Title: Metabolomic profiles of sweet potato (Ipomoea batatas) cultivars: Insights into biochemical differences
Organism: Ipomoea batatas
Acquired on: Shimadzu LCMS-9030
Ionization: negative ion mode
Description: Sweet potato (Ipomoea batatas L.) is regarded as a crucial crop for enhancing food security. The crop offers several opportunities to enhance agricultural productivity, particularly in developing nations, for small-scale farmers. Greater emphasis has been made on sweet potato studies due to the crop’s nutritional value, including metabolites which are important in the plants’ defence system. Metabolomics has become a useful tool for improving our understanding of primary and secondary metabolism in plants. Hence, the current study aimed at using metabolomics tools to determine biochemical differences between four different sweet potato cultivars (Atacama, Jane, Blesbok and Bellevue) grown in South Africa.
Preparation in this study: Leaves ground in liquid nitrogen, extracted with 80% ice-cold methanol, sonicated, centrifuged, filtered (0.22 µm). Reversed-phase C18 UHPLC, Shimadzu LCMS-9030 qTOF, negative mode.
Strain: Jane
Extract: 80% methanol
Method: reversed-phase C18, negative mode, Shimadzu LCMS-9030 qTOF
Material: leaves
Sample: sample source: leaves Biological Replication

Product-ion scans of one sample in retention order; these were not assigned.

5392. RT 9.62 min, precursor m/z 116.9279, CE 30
m/z       Relative
100.9272  100

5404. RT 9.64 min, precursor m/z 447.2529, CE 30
m/z       Relative
279.2318  100

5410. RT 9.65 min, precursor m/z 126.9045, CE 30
m/z       Relative
126.9052  100

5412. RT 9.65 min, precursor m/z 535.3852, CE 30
m/z       Relative
489.3836  100

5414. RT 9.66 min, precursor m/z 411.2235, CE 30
m/z       Relative
116.9280  100
140.1807  83

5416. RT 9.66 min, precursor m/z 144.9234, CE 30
m/z       Relative
100.9327  100

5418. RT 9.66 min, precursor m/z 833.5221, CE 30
m/z       Relative
833.5193  100

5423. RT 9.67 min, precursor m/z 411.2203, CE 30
m/z       Relative
116.9270  90
365.3785  100

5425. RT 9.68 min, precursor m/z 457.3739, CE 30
m/z       Relative
189.0918  5
313.2567  18
367.3065  6
385.2122  5
385.3143  100
457.3715  33

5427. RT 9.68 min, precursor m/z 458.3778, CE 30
m/z       Relative
386.3195  100
458.3762  48

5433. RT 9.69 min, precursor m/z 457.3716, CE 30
m/z       Relative
295.2495  6
313.2563  17
331.2736  4
385.3148  100
457.3729  43

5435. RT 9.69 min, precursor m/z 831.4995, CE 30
m/z       Relative
391.2255  21
422.6580  7
831.5074  100

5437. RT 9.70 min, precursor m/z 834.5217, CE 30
m/z       Relative
834.5276  100

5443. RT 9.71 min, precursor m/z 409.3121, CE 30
m/z       Relative
409.3118  100

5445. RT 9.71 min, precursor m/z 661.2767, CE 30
m/z       Relative
152.9953  100
171.0070  82
255.2330  94
433.2368  18
661.2820  23

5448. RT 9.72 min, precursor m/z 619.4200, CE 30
m/z       Relative
619.3983  100

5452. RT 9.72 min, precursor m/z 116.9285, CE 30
m/z       Relative
100.9252  100

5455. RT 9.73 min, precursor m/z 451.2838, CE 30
m/z       Relative
283.2639  100

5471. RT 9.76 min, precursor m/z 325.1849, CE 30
m/z       Relative
183.0102  100
325.1837  34

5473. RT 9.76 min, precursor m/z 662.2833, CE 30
m/z       Relative
152.9951  100

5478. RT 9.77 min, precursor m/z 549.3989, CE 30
m/z       Relative
204.0516  100

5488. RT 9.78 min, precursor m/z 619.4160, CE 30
m/z       Relative
619.3998  100

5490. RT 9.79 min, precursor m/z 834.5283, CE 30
m/z       Relative
372.9813  7
834.5211  100

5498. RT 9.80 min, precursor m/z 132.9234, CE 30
m/z       Relative
100.9345  100

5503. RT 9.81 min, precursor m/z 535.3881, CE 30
m/z       Relative
489.3836  100

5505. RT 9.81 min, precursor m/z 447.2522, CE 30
m/z       Relative
279.2331  100

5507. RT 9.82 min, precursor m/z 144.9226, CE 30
m/z       Relative
100.9326  100

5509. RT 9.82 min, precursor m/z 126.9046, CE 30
m/z       Relative
126.9046  100

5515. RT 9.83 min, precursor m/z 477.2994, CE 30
m/z       Relative
193.5360  7
309.2795  100

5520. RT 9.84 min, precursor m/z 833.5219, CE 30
m/z       Relative
833.5182  100

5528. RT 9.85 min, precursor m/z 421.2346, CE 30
m/z       Relative
225.0168  100

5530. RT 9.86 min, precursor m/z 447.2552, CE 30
m/z       Relative
279.2333  100

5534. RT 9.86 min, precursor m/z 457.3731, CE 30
m/z       Relative
313.2597  8
367.3032  9
385.3155  100
457.3740  34

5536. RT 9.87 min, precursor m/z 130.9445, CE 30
m/z       Relative
100.9327  100

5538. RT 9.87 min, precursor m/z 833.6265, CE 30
m/z       Relative
255.2356  30
787.6116  100

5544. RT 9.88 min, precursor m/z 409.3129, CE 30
m/z       Relative
335.2337  14
409.3106  100

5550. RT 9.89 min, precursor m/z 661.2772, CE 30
m/z       Relative
152.9960  100
171.0054  73
255.2327  32
433.2361  43
661.2812  24

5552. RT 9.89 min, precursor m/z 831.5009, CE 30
m/z       Relative
831.5145  100

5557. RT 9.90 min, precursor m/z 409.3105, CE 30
m/z       Relative
109.0586  6
409.3111  100

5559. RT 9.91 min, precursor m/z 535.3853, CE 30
m/z       Relative
489.3771  100

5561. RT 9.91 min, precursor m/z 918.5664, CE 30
m/z       Relative
100.9352  15
130.9440  100

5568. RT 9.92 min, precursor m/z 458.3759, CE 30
m/z       Relative
285.0207  12
314.2562  39
385.3137  33
386.3187  100
458.3743  58

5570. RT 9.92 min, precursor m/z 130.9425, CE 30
m/z       Relative
100.9321  100

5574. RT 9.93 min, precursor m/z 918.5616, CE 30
m/z       Relative
100.9335  60
130.9436  100

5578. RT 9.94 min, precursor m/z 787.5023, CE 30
m/z       Relative
277.2157  35
382.3309  42
787.4988  100

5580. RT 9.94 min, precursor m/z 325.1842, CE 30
m/z       Relative
183.0124  100
325.1848  47

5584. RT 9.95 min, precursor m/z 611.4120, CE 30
m/z       Relative
104.5293  100

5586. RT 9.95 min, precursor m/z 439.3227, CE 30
m/z       Relative
439.3213  100

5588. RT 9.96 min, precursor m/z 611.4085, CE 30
m/z       Relative
183.7948  100

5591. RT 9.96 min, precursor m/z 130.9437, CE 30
m/z       Relative
100.9335  100

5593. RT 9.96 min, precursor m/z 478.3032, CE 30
m/z       Relative
309.2807  39
310.2840  100
341.2415  14

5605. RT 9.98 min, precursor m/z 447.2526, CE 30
m/z       Relative
279.2325  100

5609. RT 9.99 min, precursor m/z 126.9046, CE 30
m/z       Relative
126.9047  100

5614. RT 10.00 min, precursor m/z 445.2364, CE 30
m/z       Relative
277.2164  100

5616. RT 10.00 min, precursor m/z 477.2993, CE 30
m/z       Relative
309.2798  100

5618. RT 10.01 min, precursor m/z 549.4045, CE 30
m/z       Relative
503.4077  100

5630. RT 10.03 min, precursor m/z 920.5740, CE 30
m/z       Relative
100.9334  29
130.9441  100
132.9432  29
161.6484  15

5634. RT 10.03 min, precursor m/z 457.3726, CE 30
m/z       Relative
313.2565  10
333.3979  5
385.3142  100
385.9777  6
457.3730  44

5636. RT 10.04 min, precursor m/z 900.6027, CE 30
m/z       Relative
182.3253  100

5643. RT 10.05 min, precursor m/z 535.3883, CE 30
m/z       Relative
489.3818  100

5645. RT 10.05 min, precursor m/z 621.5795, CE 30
m/z       Relative
335.8896  100

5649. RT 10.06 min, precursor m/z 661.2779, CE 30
m/z       Relative
152.9960  100
171.0061  88
255.2325  74
279.2345  26
433.2355  29
443.9062  11
661.2728  35

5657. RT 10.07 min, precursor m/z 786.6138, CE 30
m/z       Relative
179.0584  19
382.3335  100
786.6154  64

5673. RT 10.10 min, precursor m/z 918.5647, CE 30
m/z       Relative
100.9333  53
130.9437  100

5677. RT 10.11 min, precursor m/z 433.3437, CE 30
m/z       Relative
433.3473  100

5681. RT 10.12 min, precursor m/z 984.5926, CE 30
m/z       Relative
278.2223  100
889.1652  32

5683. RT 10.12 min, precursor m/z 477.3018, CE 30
m/z       Relative
309.2805  100

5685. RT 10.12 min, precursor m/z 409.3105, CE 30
m/z       Relative
409.3106  100

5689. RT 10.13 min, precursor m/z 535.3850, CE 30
m/z       Relative
184.2565  100

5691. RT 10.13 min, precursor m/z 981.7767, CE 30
m/z       Relative
125.0248  2
179.0547  2
217.0725  2
235.0836  5
259.0843  3
277.2175  100
287.0804  4
305.0862  3
379.1242  37
397.1366  69
415.1461  10
657.3517  40
675.3610  28
935.5773  10

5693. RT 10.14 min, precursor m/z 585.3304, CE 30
m/z       Relative
159.0844  100

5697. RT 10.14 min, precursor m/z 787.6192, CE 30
m/z       Relative
382.3326  100
787.6201  53

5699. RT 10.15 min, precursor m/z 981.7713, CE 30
m/z       Relative
125.0248  3
179.0558  4
217.0744  3
235.0841  5
277.2170  100
277.3170  3
287.0753  4
305.0846  5
379.1249  39
397.1359  81
415.1457  14
657.3504  41
675.3601  28
935.5753  9

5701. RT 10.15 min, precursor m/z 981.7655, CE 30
m/z       Relative
101.0246  3
179.0558  3
235.0827  5
277.2172  100
277.3131  3
287.0790  2
305.0859  4
379.1258  45
397.1354  67
415.1483  15
565.3113  2
657.3517  40
675.3608  24
935.5793  10

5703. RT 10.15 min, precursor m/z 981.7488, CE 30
m/z       Relative
125.0243  4
179.0553  4
235.0820  5
259.0817  3
277.2174  100
277.2874  3
277.3301  3
287.0796  4
379.1248  48
397.1354  70
415.1461  10
657.3495  44
675.3613  32
935.5745  10

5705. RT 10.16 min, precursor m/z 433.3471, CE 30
m/z       Relative
114.4153  11
265.1553  33
433.3476  100

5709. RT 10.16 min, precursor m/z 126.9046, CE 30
m/z       Relative
126.9036  100

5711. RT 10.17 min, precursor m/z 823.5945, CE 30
m/z       Relative
382.3330  23
731.6655  7
787.6156  100
823.5889  34

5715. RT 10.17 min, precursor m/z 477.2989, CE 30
m/z       Relative
309.2797  100

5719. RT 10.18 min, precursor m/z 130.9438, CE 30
m/z       Relative
100.9334  100

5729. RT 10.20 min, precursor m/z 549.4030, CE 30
m/z       Relative
535.6895  100

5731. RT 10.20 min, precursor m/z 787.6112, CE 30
m/z       Relative
382.3309  100
787.6140  62

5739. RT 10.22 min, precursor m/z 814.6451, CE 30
m/z       Relative
178.4828  100

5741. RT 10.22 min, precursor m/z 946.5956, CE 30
m/z       Relative
130.9431  100

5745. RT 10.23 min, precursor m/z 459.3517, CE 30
m/z       Relative
117.0343  100
459.3494  83

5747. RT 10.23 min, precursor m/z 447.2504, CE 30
m/z       Relative
279.2339  100

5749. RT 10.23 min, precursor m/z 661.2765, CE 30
m/z       Relative
152.9953  100
171.0054  64
255.2354  36
433.2365  48
661.2784  44

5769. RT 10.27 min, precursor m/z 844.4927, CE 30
m/z       Relative
100.9329  54
130.9435  100

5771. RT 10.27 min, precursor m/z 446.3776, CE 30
m/z       Relative
163.0761  22
446.3777  100

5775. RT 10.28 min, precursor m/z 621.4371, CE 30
m/z       Relative
204.9351  100

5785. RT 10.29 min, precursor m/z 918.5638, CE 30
m/z       Relative
100.9333  42
130.9437  100
